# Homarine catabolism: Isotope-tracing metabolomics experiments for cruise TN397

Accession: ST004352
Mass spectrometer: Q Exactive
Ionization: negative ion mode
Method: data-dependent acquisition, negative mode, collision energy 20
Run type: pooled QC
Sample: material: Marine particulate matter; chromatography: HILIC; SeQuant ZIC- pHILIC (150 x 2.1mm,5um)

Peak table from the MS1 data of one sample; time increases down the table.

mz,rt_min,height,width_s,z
218.893,14.52,2.0e5,4,-
61.001,14.53,5.7e5,3,-
61.036,14.54,2.2e5,4,-
93.033,14.54,2.1e5,10,-
61.043,14.54,1.7e5,3,-
115.075,14.55,3.0e5,45,-
195.633,14.55,2.3e5,3,-
91.021,14.55,1.8e5,52,-
194.225,14.55,2.6e5,3,-
84.008,14.56,3.7e5,16,-
81.952,14.56,4.7e5,9,-
217.897,14.56,2.1e5,5,-
100.959,14.57,4.5e5,14,-
226.054,14.57,3.0e5,9,-
86.024,14.57,2.2e5,5,-
88.003,14.57,2.1e5,1,-
198.919,14.57,3.2e5,9,-
620.850,14.57,2.8e5,8,-
97.419,14.57,2.1e5,3,-
97.208,14.57,6.8e5,2,-
505.857,14.57,5.4e5,6,-
174.937,14.57,5.3e5,13,-
198.927,14.57,2.3e5,2,-
95.951,14.58,4.7e5,12,-
65.013,14.58,4.0e5,7,-
89.023,14.58,2.8e5,2,-
137.940,14.58,2.6e5,3,-
82.029,14.58,2.5e5,3,-
412.832,14.58,5.5e5,4,-
390.863,14.58,4.6e5,3,-
294.891,14.58,4.3e5,9,-
90.970,14.58,2.8e5,3,-
407.889,14.59,3.5e5,7,-
158.007,14.59,2.7e5,624,-
68.013,14.59,3.8e5,3,-
428.809,14.61,2.4e5,7,-
194.977,14.61,2.0e5,6,-
75.008,14.63,3.6e5,18,-
87.044,14.63,3.2e5,63,-
176.997,14.64,4.2e5,2,-
